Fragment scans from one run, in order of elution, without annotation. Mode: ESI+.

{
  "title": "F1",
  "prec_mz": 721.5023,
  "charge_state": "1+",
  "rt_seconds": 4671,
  "msms": [[703.6621,1000],[661.4192,853],[184.0897,437],[704.6716,291],[663.5538,275],[702.9749,222],[578.6178,161],[633.4971,134],[184.9639,132],[685.6754,125],[463.2992,120],[591.4449,112],[604.6964,112],[645.6168,101],[676.6034,94],[305.2173,93],[665.4207,93],[595.4948,92],[597.7405,92],[575.4623,92],[658.7003,86],[479.5208,85],[485.5295,79],[237.1061,79],[622.5518,77],[603.5247,75],[636.3408,73],[331.2348,72]]
}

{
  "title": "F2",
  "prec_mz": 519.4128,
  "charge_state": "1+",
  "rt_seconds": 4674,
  "msms": [[501.4001,1000],[519.4175,461],[502.2248,254],[459.3211,181],[461.3846,176],[420.2643,119],[483.4493,104],[474.2737,103],[503.0848,100],[473.3578,86],[445.3060,86],[431.1668,80],[477.5045,73],[443.3015,62],[457.5482,60],[386.9970,60],[500.5175,53],[313.0656,49],[447.3862,46],[255.1522,46],[389.2202,45],[151.1298,44],[357.2032,40],[460.2584,40],[309.2118,39],[476.4502,34],[123.0630,33],[425.1900,32]]
}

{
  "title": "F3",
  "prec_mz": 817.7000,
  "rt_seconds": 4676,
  "msms": [[183.9945,1000],[799.7649,442],[798.9900,117],[184.9958,115],[186.0223,68],[800.8076,62],[757.7163,44],[676.7023,29],[758.7296,27],[759.6886,24],[729.5436,22],[743.5405,22],[771.8534,20]]
}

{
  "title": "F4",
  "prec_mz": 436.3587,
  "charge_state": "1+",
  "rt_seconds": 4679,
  "msms": [[391.2360,1000],[100.0432,512],[418.3228,215],[419.3382,103],[324.8680,40],[376.2010,37],[378.2017,36],[322.9307,36],[323.9632,34],[400.3380,25],[380.1883,24],[379.3316,23],[401.2907,22]]
}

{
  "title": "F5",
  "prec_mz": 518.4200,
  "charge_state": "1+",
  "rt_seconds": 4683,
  "msms": [[500.4303,1000],[419.2876,636],[501.4274,546],[473.3502,442],[458.2725,263],[460.3533,253],[499.6027,201],[461.2384,173],[483.4200,172],[388.2748,163],[459.3928,126],[482.8014,126],[401.2559,122],[123.0779,105],[455.3661,100],[509.5742,89],[474.1788,87],[195.1263,84],[253.1190,82],[371.3535,77],[442.3228,75],[510.3116,74],[327.2476,68],[502.4542,65],[431.4207,64],[457.0202,64],[472.4193,62],[221.2220,60]]
}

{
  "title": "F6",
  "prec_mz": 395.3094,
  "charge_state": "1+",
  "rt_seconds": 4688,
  "msms": [[377.3101,1000],[335.2501,211],[378.2559,151],[151.1378,142],[359.3613,132],[349.2794,98],[109.0875,95],[193.1292,95],[165.2041,91],[351.3643,74],[123.1011,68],[337.2437,62],[191.2140,54],[307.3274,54],[179.0906,53],[137.0863,52],[125.0664,52],[353.3617,50],[95.0987,47],[275.2767,42],[321.2835,40],[233.2834,38],[139.1171,36],[319.1682,36],[267.2157,35],[263.2465,34],[293.2306,34],[219.2111,34]]
}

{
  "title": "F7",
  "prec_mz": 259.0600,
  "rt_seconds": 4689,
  "msms": [[241.2047,1000],[199.1788,596],[217.0893,415],[242.1633,396],[216.1585,294],[201.1805,251],[185.1682,202],[175.0628,198],[187.1766,152],[203.2228,120],[230.2389,108],[224.2595,87],[156.9807,86],[144.1345,83],[171.1917,82],[109.1181,80],[214.1819,71],[133.0871,71],[123.1591,64],[200.1475,57],[129.0269,57],[119.1520,56],[223.1440,55],[227.2569,54],[162.1165,49],[181.1528,48],[215.1246,48],[218.0315,45]]
}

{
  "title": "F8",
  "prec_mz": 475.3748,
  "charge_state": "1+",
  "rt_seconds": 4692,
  "msms": [[419.2515,1000],[457.3457,635],[289.1037,236],[317.1560,229],[303.1718,162],[458.3753,143],[141.0596,137],[155.0779,131],[417.3463,123],[335.1921,106],[363.2477,106],[307.2334,102],[113.0609,92],[169.1541,80],[237.1115,77],[415.2522,77],[239.1648,68],[238.0666,66],[439.4989,65],[430.3228,62],[401.2930,60],[321.2973,57],[387.2816,55],[148.9770,45],[431.3819,41],[195.1563,38],[269.2440,38],[279.2731,37]]
}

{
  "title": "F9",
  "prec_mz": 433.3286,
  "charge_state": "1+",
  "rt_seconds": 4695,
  "msms": [[275.0674,1000],[289.0435,961],[141.0508,614],[127.0424,542],[320.9045,416],[322.8802,347],[85.1088,308],[293.1346,247],[307.1517,246],[415.3307,162],[99.0844,153],[148.9527,149],[318.8989,74],[416.3175,69],[210.9463,62],[375.2407,43],[321.8463,42],[373.2680,39],[414.4943,39],[208.9623,34],[323.8755,27],[167.0201,25]]
}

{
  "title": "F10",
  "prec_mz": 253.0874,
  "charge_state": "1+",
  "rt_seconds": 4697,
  "msms": [[168.9831,1000],[108.9260,715],[132.9622,221],[211.0298,195],[126.9365,165],[116.9674,100],[195.0351,97],[100.1116,58],[150.9726,55],[211.1524,44],[109.1007,42],[95.0853,40],[235.1648,39],[217.1568,34],[123.1162,32],[235.1283,27],[195.1001,26],[123.0799,25],[193.0009,25],[149.1312,24],[121.1005,21]]
}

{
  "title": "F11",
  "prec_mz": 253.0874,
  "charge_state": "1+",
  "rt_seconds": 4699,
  "msms": [[211.0013,1000],[235.2033,648],[195.0370,245],[193.0490,149],[217.2430,106],[168.9301,70],[207.2394,57],[236.1807,50],[123.1560,37],[137.1552,31],[175.0786,29],[196.0124,29],[109.0854,25],[211.8845,25],[225.1863,23],[197.1679,22],[177.1428,22]]
}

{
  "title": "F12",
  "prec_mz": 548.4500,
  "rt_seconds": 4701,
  "msms": [[530.3749,1000],[449.3432,546],[531.4382,498],[488.4036,188],[490.3661,173],[305.1390,162],[448.4373,154],[306.2279,112],[502.6892,105],[418.3516,104],[474.4760,99],[475.4227,97],[513.5504,95],[512.5293,90],[417.4927,86],[491.5044,69],[503.5448,66],[493.4781,65],[489.3244,63],[461.5153,63],[505.5167,59],[460.2873,50],[506.5615,50],[416.4568,48],[514.6052,46],[343.0125,45],[238.9698,43],[123.0722,39]]
}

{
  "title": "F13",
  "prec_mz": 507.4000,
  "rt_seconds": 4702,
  "msms": [[462.4046,1000],[489.4181,620],[447.2743,132],[461.5100,128],[449.3175,102],[490.4123,89],[450.1112,77],[448.3701,77],[471.5589,64],[460.7188,32],[499.1529,32],[433.4670,30],[253.1196,26],[429.3914,26],[463.5141,24],[267.1609,23],[445.4646,22],[335.2701,21],[151.1582,20]]
}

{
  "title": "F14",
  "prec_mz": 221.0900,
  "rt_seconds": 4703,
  "msms": [[118.9833,1000],[221.0868,913],[161.0299,560],[179.0404,206],[104.9677,112],[116.9677,90],[132.9988,63],[102.9520,50],[90.9520,26],[136.9938,24]]
}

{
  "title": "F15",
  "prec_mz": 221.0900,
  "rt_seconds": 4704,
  "msms": [[203.1339,1000],[161.0399,344],[163.0817,160],[179.1085,154],[165.0829,107],[175.1679,107],[123.0967,92],[193.1339,86],[109.1260,80],[133.1223,59],[204.1374,56],[177.0735,55],[151.1978,54],[164.1880,50],[119.0117,42],[107.1237,41],[149.1565,36],[139.0630,30],[147.1694,29],[185.0402,29],[122.0206,25],[135.0864,21]]
}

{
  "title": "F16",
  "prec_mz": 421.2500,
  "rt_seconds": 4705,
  "msms": [[403.3200,1000],[404.3049,204],[361.2776,187],[385.3006,153],[295.1572,146],[277.1891,112],[363.2454,108],[402.4102,98],[375.3886,95],[227.0859,92],[154.9848,91],[309.2104,82],[333.2328,82],[276.1905,78],[347.3380,75],[291.1527,69],[239.1584,68],[123.1209,58],[127.1148,55],[386.3391,55],[203.1723,52],[379.1763,51],[195.1135,49],[193.1409,44],[249.0958,42],[307.2359,41],[261.0558,40],[376.3221,39]]
}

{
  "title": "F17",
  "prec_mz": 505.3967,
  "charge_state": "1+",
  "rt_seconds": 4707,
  "msms": [[487.4198,1000],[445.4453,237],[488.4293,219],[446.7767,150],[448.7016,107],[460.3203,96],[447.4599,96],[393.3468,78],[489.3834,75],[443.4624,68],[497.1663,66],[403.4358,55],[486.6608,54],[391.3131,54],[182.1959,51],[417.4282,51],[180.0581,48],[380.9954,45],[462.3759,44],[177.2244,43],[283.1780,41],[155.1870,41],[463.2009,39],[431.4201,39],[470.5511,38],[332.3574,38],[265.3107,37],[160.1078,35]]
}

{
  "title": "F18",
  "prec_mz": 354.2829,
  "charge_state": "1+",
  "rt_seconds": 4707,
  "msms": [[103.0807,1000],[175.0779,644],[337.2706,287]]
}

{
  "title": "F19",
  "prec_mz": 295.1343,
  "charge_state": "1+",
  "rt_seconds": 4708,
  "msms": [[237.0719,1000],[277.1789,860],[235.1078,136],[259.3091,102],[249.2566,100],[123.0887,96],[278.0325,88],[149.1517,77],[207.1400,63],[179.1111,52],[221.1952,50],[253.0759,50],[238.2040,45],[239.2156,42],[137.1387,34],[151.1512,33],[165.1246,33],[267.2638,32],[177.0977,32],[251.2264,32],[252.1632,31],[219.1495,31],[157.0966,29],[211.1169,28],[191.2436,27],[141.0397,26],[263.3213,25],[181.1750,23]]
}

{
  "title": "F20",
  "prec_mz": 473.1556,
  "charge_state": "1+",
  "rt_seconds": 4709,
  "msms": [[195.0347,1000],[116.9674,396],[237.0814,125],[103.0749,109],[361.1553,80],[417.2168,57],[255.1205,42],[305.0927,39],[134.9781,32],[123.0405,31],[109.1005,26],[341.1588,24],[423.1400,23],[209.0775,22]]
}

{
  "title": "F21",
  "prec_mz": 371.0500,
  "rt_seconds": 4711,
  "msms": [[329.0188,1000],[259.1956,384],[353.2155,341],[355.1089,320],[195.0020,214],[241.1418,143],[311.1068,113],[129.0111,104],[294.9597,103],[147.0141,100],[352.2790,94],[354.2324,67],[268.2767,49],[335.3556,45],[325.0520,34],[313.1494,32],[111.0704,31],[100.1209,30],[310.3390,29],[287.0013,29],[253.1826,27],[309.3332,26],[282.9442,21],[268.9537,21],[237.2148,21]]
}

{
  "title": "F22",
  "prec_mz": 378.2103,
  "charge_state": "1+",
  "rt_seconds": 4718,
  "msms": [[360.3852,1000],[361.3152,403],[359.4406,201],[320.2582,169],[333.1985,164],[318.2532,145],[319.3046,118],[248.2411,102],[343.3153,99],[99.1226,97],[115.0914,84],[113.0515,83],[101.0809,82],[141.1464,80],[315.2313,79],[290.0985,78],[332.3668,78],[321.3132,76],[334.3195,75],[123.0240,72],[342.1857,67],[279.3376,63],[137.0337,62],[301.3528,58],[317.2343,58],[336.3583,55],[246.1842,54],[151.1200,53]]
}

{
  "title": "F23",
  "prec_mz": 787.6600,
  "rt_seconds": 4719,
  "msms": [[183.9940,1000],[769.6630,620],[727.6917,60],[770.6693,56],[728.6228,42],[729.6421,42],[185.0139,36],[725.7856,32],[742.9276,25],[646.6992,24],[699.4037,24],[602.6899,22],[745.7029,21],[599.4601,21]]
}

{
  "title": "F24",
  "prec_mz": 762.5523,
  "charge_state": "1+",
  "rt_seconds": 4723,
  "msms": [[184.0722,1000],[100.1117,660],[551.3251,102],[607.3876,76],[495.2632,49],[185.0758,34],[124.9992,27]]
}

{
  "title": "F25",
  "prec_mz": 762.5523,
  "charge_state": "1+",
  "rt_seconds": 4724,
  "msms": [[663.4412,1000],[183.9633,327],[607.3325,111],[744.7924,71],[577.5320,34],[743.9913,23],[702.4349,22],[745.6130,21],[664.4009,20]]
}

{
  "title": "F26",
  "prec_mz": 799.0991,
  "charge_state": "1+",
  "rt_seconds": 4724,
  "msms": [[184.0722,1000],[314.9222,271],[429.0623,233],[146.9809,151],[100.1119,95],[124.9993,78],[312.9199,69],[254.1667,49],[266.3238,49],[141.9801,48],[540.5810,48],[145.9507,46],[697.0784,46],[395.3430,43],[444.8094,42],[362.7497,41]]
}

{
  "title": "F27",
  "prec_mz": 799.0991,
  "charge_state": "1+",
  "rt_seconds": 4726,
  "msms": [[739.6572,1000],[781.8204,647],[780.8284,443],[740.6626,405],[184.0510,232],[738.7368,152],[429.1210,124],[741.6932,120],[605.1720,111],[755.7040,104],[525.4415,91],[669.5338,84],[782.7412,82],[763.6071,80],[587.3199,76],[653.5342,76],[547.1429,71],[725.5215,69],[711.8080,69],[657.6722,68],[770.8623,66],[411.1121,63],[752.9102,62],[756.6654,55],[754.9359,53],[697.7041,53],[754.1880,53],[714.4788,51]]
}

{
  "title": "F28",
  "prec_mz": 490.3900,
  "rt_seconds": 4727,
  "msms": [[472.3432,1000],[391.2440,819],[445.2833,414],[473.3159,380],[455.2632,231],[432.3675,225],[429.9413,206],[454.3841,138],[471.3813,121],[449.9529,106],[427.3441,89],[446.3421,89],[402.2781,86],[289.2843,81],[360.2215,74],[439.3684,73],[433.4626,72],[431.0512,71],[330.1613,62],[123.0625,58],[417.2292,55],[279.3221,52],[405.2938,47],[414.1426,45],[456.2906,44],[296.1327,44],[141.1146,43],[373.2787,43]]
}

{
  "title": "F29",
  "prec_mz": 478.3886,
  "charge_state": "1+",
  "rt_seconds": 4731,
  "msms": [[433.3502,1000],[460.3778,250],[461.3449,87],[432.7257,72],[418.4424,49],[434.1086,45],[420.3131,44],[442.5312,30],[443.4138,24],[419.2634,21],[379.2697,20]]
}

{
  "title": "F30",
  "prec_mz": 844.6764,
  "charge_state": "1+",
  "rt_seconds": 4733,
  "msms": [[183.9749,1000],[826.7216,316],[184.9647,81],[659.7188,68],[784.7379,63],[827.5892,55],[786.7633,25],[393.0559,24],[809.8528,21]]
}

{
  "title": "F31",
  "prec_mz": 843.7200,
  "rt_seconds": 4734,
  "msms": [[183.9550,1000],[825.7297,641],[783.6250,107],[713.5540,49],[807.7664,44],[826.7532,44],[393.0582,43],[785.4634,43],[784.5253,38],[755.6873,36],[797.9078,32],[758.6096,29],[369.1587,22],[597.5801,22],[477.0457,21],[741.8501,21],[811.8392,21],[827.8225,21],[781.2980,21],[491.7204,21],[394.1047,20]]
}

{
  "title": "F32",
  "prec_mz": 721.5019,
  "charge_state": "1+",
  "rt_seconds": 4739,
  "msms": [[703.6307,1000],[661.5073,776],[184.0210,362],[663.4690,250],[704.6667,225],[702.9789,198],[597.5468,184],[664.9379,140],[589.5171,124],[676.7089,122],[623.6942,121],[529.3668,113],[591.3677,112],[185.0095,111],[675.7509,104],[647.5847,96],[531.3130,84],[575.4824,79],[533.8300,77],[595.5264,77],[517.4706,73],[503.3316,72],[605.4812,72],[465.3649,69],[250.9142,68],[559.4025,65],[645.6899,64],[621.5471,64]]
}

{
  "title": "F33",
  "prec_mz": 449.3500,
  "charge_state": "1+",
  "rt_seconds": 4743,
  "msms": [[290.1766,1000],[291.1268,957],[431.3271,827],[141.0750,752],[142.0997,656],[289.2157,461],[309.2010,376],[308.1713,266],[85.0906,197],[389.3105,155],[143.1081,140],[432.3604,137],[391.3382,120],[413.3871,104],[361.3388,89],[86.0901,87],[403.4262,81],[433.1307,76],[307.2327,65],[149.0194,64],[414.2964,60],[335.3687,58],[404.2914,46],[421.4576,46],[287.9494,42],[337.3878,41],[123.1215,36],[365.3248,36]]
}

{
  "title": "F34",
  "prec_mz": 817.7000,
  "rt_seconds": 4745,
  "msms": [[184.0343,1000],[799.7762,390],[185.0081,160],[757.7584,67],[800.7448,57],[186.0926,56],[632.7571,47],[758.8318,44],[798.9724,44],[743.7063,37],[771.7137,28],[781.8685,26],[760.0170,26],[729.5388,23],[687.4611,21],[741.5435,20]]
}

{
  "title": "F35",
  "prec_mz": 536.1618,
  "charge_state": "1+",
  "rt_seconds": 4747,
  "msms": [[299.0604,1000],[281.0499,792],[149.0442,645],[415.0348,436],[344.9746,255],[359.0268,171],[417.8555,149],[167.0546,120],[476.8680,118],[221.0835,116],[223.0621,111],[341.0168,108],[100.1118,71],[239.0937,69],[326.9644,65],[147.0648,50],[225.0416,47],[320.9177,43],[358.8426,42],[355.0680,23]]
}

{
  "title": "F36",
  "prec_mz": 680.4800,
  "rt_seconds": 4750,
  "msms": [[662.5350,1000],[663.5120,332],[624.4481,283],[644.8004,86],[622.5030,85],[645.5977,76],[620.2167,67],[623.6445,61],[606.5055,55],[621.4174,44],[608.1844,40],[627.2620,39],[487.0823,35],[567.5105,32],[595.3868,30],[549.3135,30],[617.0471,28],[551.7583,27],[635.5535,25],[617.7341,24],[337.3083,24],[491.1879,23],[311.3016,22],[575.7634,22],[493.2804,20]]
}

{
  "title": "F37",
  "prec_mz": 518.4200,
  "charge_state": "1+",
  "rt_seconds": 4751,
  "msms": [[500.4276,1000],[419.3040,633],[501.3193,605],[473.3775,301],[499.6071,280],[458.5252,189],[460.3831,176],[483.4234,162],[455.1743,142],[459.6841,130],[388.2826,108],[128.1451,106],[181.1740,105],[443.5185,102],[387.3769,97],[123.1387,91],[482.2452,88],[472.3983,88],[373.4469,80],[417.2479,80],[182.8907,77],[327.2263,76],[267.1503,74],[399.3239,71],[195.0870,70],[502.4396,69],[461.3228,67],[457.4975,67]]
}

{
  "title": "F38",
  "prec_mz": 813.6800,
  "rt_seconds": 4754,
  "msms": [[183.9711,1000],[795.6990,357],[628.5919,169],[753.7721,47],[673.5248,39],[754.6602,34],[794.8574,32],[796.8860,24]]
}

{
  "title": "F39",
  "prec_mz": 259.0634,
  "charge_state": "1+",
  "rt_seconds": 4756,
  "msms": [[241.0972,1000],[217.0085,720],[201.1764,524],[199.1313,260],[175.1030,233],[203.1184,221],[242.1246,205],[231.2801,152],[240.1773,140],[224.1503,124],[225.1049,123],[157.0298,120],[113.1465,119],[198.2321,103],[140.9674,77],[147.1641,77],[163.1847,70],[143.0959,66],[123.1410,65],[214.1126,64],[217.8027,58],[230.1985,58],[256.1770,57],[83.0288,50],[137.0511,50],[157.8667,46],[142.0910,46],[195.1455,43]]
}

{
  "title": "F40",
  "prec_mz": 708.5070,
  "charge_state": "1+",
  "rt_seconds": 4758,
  "msms": [[495.2633,1000],[551.3254,495],[439.2015,167],[184.0722,151],[607.3871,111],[448.8034,89],[514.8865,68],[185.0759,49],[622.8033,41],[100.1117,40]]
}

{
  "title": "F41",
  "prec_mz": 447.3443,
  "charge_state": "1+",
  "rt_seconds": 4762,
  "msms": [[289.0793,1000],[141.0597,655],[307.1570,345],[85.1009,169],[99.0814,165],[148.9813,59]]
}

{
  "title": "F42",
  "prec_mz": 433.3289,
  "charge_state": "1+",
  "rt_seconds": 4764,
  "msms": [[275.0849,1000],[289.0738,945],[141.0690,687],[127.0709,567],[320.8957,517],[322.9317,401],[85.1072,329],[293.1510,273],[307.1588,240],[148.9763,188],[415.3573,173],[99.0782,149],[318.9596,75],[416.3723,74],[210.9848,73],[321.8833,54],[372.9951,43],[414.4180,33],[208.9056,33],[375.3225,32],[397.3146,25],[345.1245,25],[261.1480,25],[287.6884,23]]
}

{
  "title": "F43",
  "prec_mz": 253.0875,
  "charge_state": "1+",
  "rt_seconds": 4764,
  "msms": [[168.9831,1000],[108.9260,693],[132.9622,212],[211.0296,191],[126.9365,129],[195.0349,106],[116.9675,98],[100.1117,84],[150.9728,49],[109.1007,47],[217.1579,36],[123.1161,34],[235.1638,33],[123.0798,32],[95.0850,31],[211.1520,28],[195.0987,27],[179.0668,26],[121.1007,25],[193.0191,25],[113.0590,23],[149.1313,23],[137.0953,20],[235.1450,20]]
}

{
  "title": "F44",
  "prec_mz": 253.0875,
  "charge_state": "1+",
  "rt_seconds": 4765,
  "msms": [[211.0029,1000],[235.1579,535],[195.0141,270],[193.0483,170],[217.1407,125],[169.0447,70],[207.2443,55],[236.1655,38],[210.0926,38],[179.1584,35],[109.0989,32],[175.1853,28],[197.1381,25],[151.1583,23],[177.0420,22],[137.1730,21]]
}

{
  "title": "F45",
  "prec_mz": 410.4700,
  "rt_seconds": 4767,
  "msms": [[392.2905,1000],[217.0230,791],[393.3011,558],[350.2015,272],[100.1056,124],[365.3631,116],[369.2395,93],[311.2222,91],[322.1822,83],[352.2956,82],[222.1699,72],[375.2425,68],[368.2671,66],[351.1695,65],[374.3507,63],[353.1747,63],[267.2000,57],[364.3222,50]]
}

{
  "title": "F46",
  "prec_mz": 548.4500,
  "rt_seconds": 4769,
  "msms": [[530.5259,1000],[531.3910,645],[449.4237,512],[490.4077,306],[488.3983,270],[306.1375,207],[417.9420,175],[512.4572,153],[513.3202,151],[448.4452,144],[475.5144,136],[489.4367,120],[474.4419,116],[503.4492,112],[305.3369,94],[529.5525,92],[493.4037,81],[460.2491,73],[487.4740,71],[514.3317,67],[329.2429,66],[518.4438,65],[485.4234,64],[367.2214,63],[504.6076,62],[505.4893,60],[539.3087,60],[431.3763,59]]
}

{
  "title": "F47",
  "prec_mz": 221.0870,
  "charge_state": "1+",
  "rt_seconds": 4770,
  "msms": [[221.0867,1000],[118.9833,902],[161.0299,543],[179.0405,199],[104.9677,100],[116.9677,73],[132.9987,48],[102.9521,43],[160.9261,32],[90.9521,24],[136.9938,23]]
}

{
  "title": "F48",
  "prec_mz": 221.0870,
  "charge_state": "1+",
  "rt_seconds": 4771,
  "msms": [[203.1366,1000],[161.0281,365],[163.1067,223],[193.1717,142],[179.1136,129],[165.1774,111],[175.1013,99],[137.1417,87],[204.1468,84],[164.1130,59],[123.0927,44],[125.0904,38],[109.1290,38],[151.1363,37],[177.1565,26],[119.1020,23],[180.0123,21]]
}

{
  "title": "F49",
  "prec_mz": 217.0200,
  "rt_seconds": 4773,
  "msms": [[157.0725,1000],[199.0625,645],[155.0375,546],[173.1248,488],[175.0840,233],[175.9927,223],[199.9610,158],[157.9619,149],[185.1050,122],[128.9077,105],[161.1307,96],[159.0459,87],[147.0308,85],[133.0305,72],[181.0040,61],[160.0310,50],[99.0884,43],[174.1794,42],[145.0578,42],[138.1366,41],[189.1698,35],[131.0674,35],[149.1450,34],[114.0590,31],[183.0694,31],[135.1614,30],[127.8651,27],[59.0828,26]]
}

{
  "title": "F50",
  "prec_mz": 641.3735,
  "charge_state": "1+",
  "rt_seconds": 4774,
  "msms": [[623.6063,1000],[194.9674,468],[622.6858,359],[624.5658,306],[581.4312,292],[283.3215,271],[583.3411,265],[311.3186,207],[605.6204,203],[405.3173,141],[599.3130,139],[606.5474,138],[453.3620,131],[255.2882,123],[567.2423,104],[584.3281,104],[285.1143,103],[553.5898,101],[595.6525,101],[455.5275,101],[556.4388,100],[538.3873,94],[467.5573,93],[565.3811,93],[425.2371,87],[411.3342,84],[609.6301,84],[447.4671,79]]
}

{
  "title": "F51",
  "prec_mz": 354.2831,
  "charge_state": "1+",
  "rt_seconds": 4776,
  "msms": [[103.0816,1000],[175.0330,679],[337.2123,309],[336.3153,80]]
}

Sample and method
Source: Mus musculus
MS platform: LTQ Orbitrap Velos
Sample: method: lipidomics LC-MS/MS positive mode, LTQ Orbitrap Velos; time: 4 days; material: lung
Study: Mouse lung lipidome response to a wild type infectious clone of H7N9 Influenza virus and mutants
